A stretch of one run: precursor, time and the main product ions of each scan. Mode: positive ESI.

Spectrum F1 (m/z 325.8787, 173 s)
  70.0678, 17
  72.0834, 6
  84.0831, 17
  86.0990, 13
  103.0566, 10
  110.0739, 100
  111.0765, 7
  120.0831, 54
  129.1048, 64
  130.1037, 6
  136.0786, 57
  137.0790, 6
  147.1157, 9
  158.0955, 9
  162.1057, 10
  166.0649, 11
  166.0899, 7
  175.1226, 24
  207.1285, 35
  210.1638, 6
  217.1127, 14
  230.1546, 14
  233.1336, 10
  235.1237, 47
  244.1710, 25
  256.1714, 9
  257.1666, 6
  274.1936, 11

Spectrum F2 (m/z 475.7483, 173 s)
  86.0988, 18
  115.0891, 18
  129.1050, 23
  132.1046, 16
  136.0785, 20
  144.1049, 25
  150.0943, 21
  161.1320, 19
  169.1369, 32
  180.1057, 17
  197.1327, 28
  198.1217, 40
  212.1325, 57
  216.1276, 80
  226.1237, 54
  230.1441, 29
  263.1811, 44
  271.1825, 23
  272.1667, 43
  289.1929, 16
  291.1772, 26
  293.1927, 20
  311.2032, 54
  321.1882, 17
  339.1979, 20
  351.2101, 33
  386.2487, 100
  387.2502, 19

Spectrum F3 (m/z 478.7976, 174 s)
  115.0893, 14
  129.1050, 19
  144.1050, 19
  150.0943, 21
  161.1320, 17
  169.1374, 27
  180.1063, 15
  197.1325, 18
  198.1219, 33
  212.1326, 54
  216.1279, 74
  226.1233, 47
  230.1440, 27
  234.1382, 13
  263.1812, 44
  265.1964, 11
  271.1816, 19
  272.1668, 36
  289.1928, 14
  291.1769, 28
  293.1918, 19
  311.2035, 47
  312.2071, 12
  321.1884, 16
  339.1989, 16
  351.2108, 29
  386.2484, 100
  387.2509, 26

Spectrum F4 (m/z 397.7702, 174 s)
  70.0678, 20
  72.0835, 14
  84.0834, 7
  86.0991, 29
  101.0736, 6
  115.0894, 30
  129.1053, 18
  144.1050, 26
  161.1321, 21
  169.1374, 57
  170.1403, 6
  171.1168, 12
  185.1690, 40
  197.1331, 19
  198.1286, 39
  226.1238, 66
  227.1283, 9
  239.1554, 7
  240.1401, 7
  271.1828, 53
  272.1672, 79
  273.1699, 11
  289.1939, 25
  291.6918, 5
  300.1628, 8
  351.2108, 27
  386.2490, 100
  387.2517, 22

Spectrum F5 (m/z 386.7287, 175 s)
  84.0471, 26
  84.0835, 33
  86.0993, 74
  87.0581, 20
  102.0578, 46
  120.0834, 52
  129.1054, 47
  130.0892, 60
  136.0427, 23
  139.0530, 24
  156.1169, 27
  157.0641, 45
  171.0793, 18
  172.1121, 83
  181.0646, 25
  183.1171, 23
  189.1391, 83
  199.0760, 35
  200.1438, 51
  209.0614, 18
  216.1029, 28
  226.0886, 23
  227.0705, 20
  228.1397, 20
  244.0975, 25
  285.1996, 37
  302.2245, 100
  303.2259, 20

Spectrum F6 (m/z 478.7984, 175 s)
  84.0834, 15
  115.0895, 13
  129.1052, 27
  144.1051, 24
  150.0944, 33
  161.1325, 16
  164.1105, 15
  169.1377, 25
  180.1062, 17
  197.1329, 14
  198.1219, 33
  212.1330, 56
  216.1280, 74
  226.1240, 51
  230.1448, 27
  234.1386, 13
  263.1812, 66
  264.1846, 14
  271.1823, 21
  272.1677, 40
  289.1940, 15
  291.1771, 40
  293.1929, 26
  311.2042, 40
  321.1883, 15
  351.2112, 32
  386.2489, 100
  387.2511, 28

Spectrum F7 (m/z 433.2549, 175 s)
  72.0839, 4
  116.0734, 56
  120.0835, 100
  121.0868, 10
  187.1120, 44
  188.1150, 5
  219.1541, 93
  220.1573, 15
  247.1496, 35
  248.1537, 5

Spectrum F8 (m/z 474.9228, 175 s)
  70.0679, 35
  84.0833, 35
  86.0992, 52
  115.0892, 31
  127.0899, 36
  129.1054, 100
  130.0683, 31
  147.1160, 32
  150.0947, 42
  159.0951, 51
  159.1152, 33
  169.1367, 34
  173.1320, 51
  179.1216, 30
  198.1241, 50
  212.1333, 62
  216.1290, 95
  226.1237, 72
  244.1714, 79
  256.1506, 54
  263.1812, 69
  272.1684, 52
  284.1458, 70
  291.1773, 40
  311.2041, 49
  351.2101, 40
  355.2062, 39
  386.2485, 98

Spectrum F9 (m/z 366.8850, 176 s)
  70.0679, 14
  84.0835, 31
  86.0992, 7
  104.0556, 7
  125.0739, 30
  127.0896, 24
  129.1052, 100
  130.0687, 20
  130.0889, 10
  130.1070, 7
  147.1161, 17
  159.0953, 51
  170.0639, 8
  175.0938, 7
  180.1177, 7
  181.1015, 13
  187.0908, 9
  208.1123, 10
  209.0977, 6
  226.1597, 7
  244.1714, 34
  256.1505, 56
  257.1536, 9
  272.1823, 20
  284.1463, 55
  285.1498, 10
  354.2222, 15
  355.2070, 26

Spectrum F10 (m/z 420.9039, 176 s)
  70.0679, 25
  84.0836, 37
  86.0993, 22
  125.0740, 29
  127.0896, 55
  129.1051, 100
  130.0683, 46
  130.0886, 19
  147.1161, 32
  152.0742, 17
  159.0951, 75
  170.0639, 17
  175.0944, 26
  179.1223, 22
  181.1013, 26
  208.1130, 21
  209.1328, 16
  225.1350, 20
  226.1593, 17
  244.1714, 84
  253.1069, 27
  256.1507, 72
  272.1823, 28
  283.1188, 17
  284.1458, 81
  285.1494, 16
  354.2224, 27
  355.2073, 50

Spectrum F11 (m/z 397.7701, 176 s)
  70.0677, 28
  72.0831, 19
  84.0831, 18
  86.0990, 44
  115.0891, 42
  129.1050, 35
  130.0681, 12
  144.1054, 39
  159.0951, 9
  161.1320, 27
  169.1381, 61
  171.1161, 14
  185.1687, 45
  197.1334, 21
  198.1287, 48
  226.1240, 75
  227.1276, 10
  239.1552, 10
  244.1708, 9
  256.1492, 10
  271.1822, 58
  272.1669, 89
  273.1733, 14
  289.1935, 26
  300.1647, 12
  351.2120, 25
  386.2489, 100
  387.2513, 18

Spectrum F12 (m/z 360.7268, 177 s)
  70.0678, 15
  84.0835, 18
  86.0990, 6
  123.0470, 5
  129.1052, 100
  130.1080, 8
  136.0786, 23
  165.0583, 10
  181.1376, 7
  182.0853, 6
  183.1530, 6
  185.1685, 5
  197.1695, 5
  210.1649, 12
  212.1446, 10
  230.1553, 38
  238.1604, 5
  254.1558, 12
  256.1713, 21
  270.1874, 10
  279.1407, 18
  281.1938, 5
  294.1882, 6
  311.2151, 14
  325.2314, 5
  329.2261, 30
  330.2289, 6
  341.2634, 5

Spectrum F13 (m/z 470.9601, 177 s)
  70.0682, 10
  84.0842, 12
  86.0989, 25
  105.0685, 8
  115.0894, 16
  129.1053, 56
  130.0898, 8
  147.1158, 8
  169.1381, 13
  173.1327, 100
  174.1352, 12
  197.1333, 8
  198.1293, 21
  201.1273, 16
  216.1034, 24
  216.1390, 24
  217.1391, 7
  226.1247, 39
  257.1674, 19
  258.1503, 27
  259.1602, 14
  275.1787, 16
  303.1378, 9
  322.1951, 10
  337.1938, 13
  372.2334, 63
  373.2360, 15
  469.2672, 21

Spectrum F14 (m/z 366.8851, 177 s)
  70.0678, 15
  84.0835, 37
  86.0992, 7
  104.0556, 7
  125.0736, 30
  127.0894, 24
  129.1052, 100
  130.0685, 22
  130.0885, 10
  130.1070, 6
  147.1161, 17
  155.0847, 7
  159.0954, 52
  170.0640, 8
  175.0942, 7
  180.1169, 7
  181.1015, 12
  187.0912, 9
  208.1119, 9
  226.1596, 7
  244.1712, 32
  256.1506, 54
  257.1534, 9
  272.1820, 19
  284.1463, 52
  285.1493, 9
  354.2219, 14
  355.2066, 22

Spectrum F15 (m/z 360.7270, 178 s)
  70.0678, 20
  84.0836, 16
  86.0991, 8
  123.0466, 5
  129.1052, 100
  130.1077, 8
  136.0788, 27
  165.0581, 9
  181.1380, 7
  182.0848, 5
  183.1536, 7
  185.1685, 6
  197.1695, 5
  210.1644, 11
  212.1442, 9
  227.1449, 5
  229.1613, 6
  230.1552, 38
  238.1601, 5
  254.1553, 10
  256.1715, 22
  270.1876, 8
  279.1413, 15
  281.1931, 5
  294.1883, 6
  311.2147, 13
  329.2262, 29
  330.2288, 5

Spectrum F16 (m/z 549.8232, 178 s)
  84.0834, 13
  125.0735, 10
  127.0895, 25
  129.1052, 100
  130.1080, 8
  147.1163, 9
  159.0953, 10
  175.0940, 18
  226.1609, 6
  233.1340, 14
  234.1372, 7
  244.1710, 36
  256.1503, 33
  257.1534, 7
  260.1487, 8
  261.1303, 6
  272.1823, 10
  284.1460, 61
  285.1493, 12
  354.2217, 13
  355.2070, 20
  372.2329, 6
  384.7344, 6
  397.2326, 19
  414.2593, 6
  448.7820, 7
  525.2944, 16
  549.8225, 7

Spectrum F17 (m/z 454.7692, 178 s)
  70.0678, 27
  120.0838, 37
  129.1053, 21
  136.0787, 59
  147.1161, 24
  150.0947, 54
  164.1111, 21
  175.1227, 58
  180.1059, 25
  198.1180, 58
  212.1331, 93
  216.1282, 100
  217.1362, 35
  230.1439, 32
  233.1339, 70
  234.1383, 25
  235.1486, 27
  244.1712, 68
  257.1674, 28
  261.1296, 51
  263.1817, 76
  293.1928, 22
  311.2040, 50
  314.2010, 23
  342.1964, 24
  359.1360, 24
  437.2611, 28
  441.2672, 22

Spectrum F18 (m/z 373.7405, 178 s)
  70.0680, 24
  72.0835, 17
  86.0991, 47
  115.0892, 7
  116.0734, 13
  129.1055, 5
  130.0985, 8
  136.0787, 100
  137.0821, 10
  142.1005, 14
  147.1160, 10
  158.0961, 21
  167.0855, 21
  175.1229, 71
  176.1256, 5
  185.0973, 10
  185.1694, 47
  217.1387, 8
  233.1339, 89
  234.1366, 12
  235.1493, 43
  236.1531, 6
  244.1712, 24
  257.1668, 32
  261.1296, 37
  262.1324, 5
  263.1449, 12
  274.1938, 25

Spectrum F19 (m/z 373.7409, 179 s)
  70.0679, 38
  72.0835, 14
  86.0992, 43
  104.0557, 12
  116.0733, 11
  120.0836, 18
  122.0629, 11
  129.1053, 20
  130.0901, 21
  136.0788, 82
  140.0740, 13
  147.1158, 45
  158.0958, 16
  167.0854, 93
  175.1232, 54
  185.0966, 46
  185.1692, 31
  196.1491, 11
  217.1387, 34
  226.1605, 13
  233.1017, 18
  233.1338, 65
  235.1498, 32
  244.1712, 100
  245.1748, 13
  257.1665, 22
  261.1295, 27
  274.1938, 18

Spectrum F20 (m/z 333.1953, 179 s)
  70.0677, 17
  83.0632, 6
  84.0470, 18
  84.0835, 22
  86.0990, 26
  110.0739, 100
  111.0770, 6
  120.0836, 23
  129.1053, 68
  154.1003, 7
  156.0802, 5
  166.0647, 13
  176.1222, 37
  178.1369, 6
  181.0645, 15
  198.0919, 15
  207.1545, 7
  209.0973, 10
  221.1445, 6
  223.1607, 6
  224.1805, 6
  226.0875, 12
  226.1239, 19
  234.1290, 7
  235.1251, 10
  244.1341, 9
  251.1555, 7
  263.1453, 29

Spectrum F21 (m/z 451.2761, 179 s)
  70.0680, 25
  120.0831, 14
  150.0950, 22
  171.1164, 21
  175.1224, 38
  181.1017, 16
  183.1534, 15
  187.1481, 17
  198.1176, 17
  199.1132, 19
  212.1328, 30
  216.1282, 30
  226.1341, 22
  233.1346, 24
  244.1716, 21
  254.1310, 19
  261.1301, 13
  263.1815, 22
  271.1576, 36
  272.1418, 21
  314.2009, 74
  342.1965, 92
  343.1994, 17
  396.2445, 14
  413.2711, 84
  414.2746, 22
  441.2672, 100
  442.2701, 22

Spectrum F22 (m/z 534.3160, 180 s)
  84.0470, 13
  86.0991, 72
  101.0726, 13
  120.0835, 29
  129.1060, 16
  131.1211, 100
  136.0793, 21
  159.0953, 28
  175.1234, 16
  188.0746, 67
  197.1338, 22
  198.0919, 14
  205.1016, 72
  208.1022, 29
  214.1611, 18
  216.1050, 17
  225.1294, 40
  233.1357, 27
  242.1551, 78
  245.1004, 15
  255.1761, 14
  275.1463, 15
  292.1358, 60
  293.1378, 16
  329.1894, 22
  402.1878, 27
  517.2982, 13
  534.3164, 69

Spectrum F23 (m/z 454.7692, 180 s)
  70.0678, 23
  120.0837, 29
  129.1044, 21
  136.0782, 22
  147.1161, 28
  150.0946, 39
  175.1225, 34
  180.0691, 18
  198.1181, 30
  212.1330, 55
  216.1280, 65
  217.1365, 30
  230.1440, 16
  233.1335, 41
  235.1492, 19
  244.1714, 100
  246.1031, 19
  257.1662, 16
  261.1295, 28
  263.1810, 45
  311.1136, 43
  311.2034, 27
  314.2017, 24
  339.1091, 22
  342.1960, 21
  359.1358, 26
  413.2704, 23
  441.2667, 17

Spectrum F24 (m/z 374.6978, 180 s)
  70.0679, 21
  84.0472, 13
  84.0834, 8
  86.0990, 9
  102.0576, 9
  104.0553, 14
  120.0835, 19
  122.0628, 12
  129.1050, 19
  130.0892, 22
  139.0895, 5
  140.0737, 12
  147.1160, 45
  167.0854, 94
  168.0884, 9
  185.0965, 45
  186.0999, 5
  188.0779, 4
  196.1488, 14
  197.1336, 11
  214.1591, 5
  217.1384, 34
  218.1417, 5
  226.1599, 13
  233.1008, 18
  244.1712, 100
  245.1340, 8
  245.1747, 11

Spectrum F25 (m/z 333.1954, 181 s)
  70.0678, 22
  84.0472, 17
  84.0831, 27
  86.0995, 25
  110.0739, 70
  120.0836, 20
  129.1051, 100
  130.0898, 10
  130.1083, 8
  136.0788, 47
  137.0815, 6
  156.0817, 7
  166.0647, 9
  172.1118, 19
  176.1223, 27
  181.0650, 10
  198.0925, 8
  226.0866, 6
  226.1241, 13
  230.1550, 8
  233.1349, 11
  235.1258, 8
  235.1500, 8
  256.1714, 6
  263.1443, 19
  271.1849, 7
  288.2107, 10
  329.2268, 8

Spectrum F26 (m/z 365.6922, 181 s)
  70.0679, 16
  84.0458, 15
  84.0832, 38
  86.0996, 14
  110.0747, 10
  120.0834, 47
  125.0729, 18
  127.0896, 44
  129.1052, 100
  130.0694, 11
  130.0903, 21
  135.0714, 20
  136.0766, 13
  147.1175, 35
  155.0876, 14
  159.0953, 51
  167.0853, 20
  175.0939, 22
  206.1246, 20
  208.1139, 12
  226.1600, 10
  244.1698, 41
  256.1510, 55
  257.1543, 11
  272.1832, 18
  284.1436, 47
  285.1517, 14
  355.2070, 23

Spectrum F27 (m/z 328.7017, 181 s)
  70.0678, 27
  84.0837, 26
  86.0993, 24
  104.0556, 19
  127.0901, 9
  129.1051, 100
  130.0725, 18
  130.0888, 35
  136.0788, 83
  142.1008, 7
  147.1164, 35
  157.1369, 9
  172.1119, 37
  175.0936, 22
  183.1539, 8
  189.1399, 8
  203.0908, 7
  210.1646, 8
  226.1594, 12
  230.1548, 18
  233.1339, 15
  235.1500, 17
  240.1757, 12
  244.1713, 88
  245.1735, 9
  256.1716, 14
  271.1827, 12
  288.2100, 24

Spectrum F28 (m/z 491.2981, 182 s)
  70.0679, 12
  86.0992, 8
  185.1691, 16
  279.1405, 100
  280.1439, 18

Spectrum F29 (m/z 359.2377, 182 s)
  86.0990, 46
  87.0582, 6
  98.0265, 7
  110.0260, 9
  113.1099, 8
  132.1047, 18
  138.0945, 19
  141.1053, 54
  155.1215, 85
  156.1241, 6
  166.0899, 14
  171.1168, 9
  183.1171, 48
  200.1440, 100
  201.1469, 8
  228.1401, 4
  228.1635, 4
  245.1918, 7
  255.1755, 5
  279.1773, 5
  283.1721, 6
  325.1828, 8

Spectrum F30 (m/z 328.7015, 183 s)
  70.0679, 19
  84.0836, 16
  86.0989, 25
  98.0630, 6
  104.0550, 22
  126.0566, 5
  127.0881, 8
  129.1052, 48
  130.0726, 18
  130.0880, 24
  136.0782, 29
  142.0994, 4
  147.1161, 31
  157.1356, 7
  172.1114, 13
  173.1322, 7
  175.0938, 24
  195.1166, 4
  203.0886, 7
  226.1603, 11
  230.1559, 6
  233.1324, 5
  235.1491, 8
  240.1760, 14
  244.1719, 100
  245.1725, 11
  288.2098, 8

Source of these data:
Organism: Mus musculus
Acquired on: impact
Method: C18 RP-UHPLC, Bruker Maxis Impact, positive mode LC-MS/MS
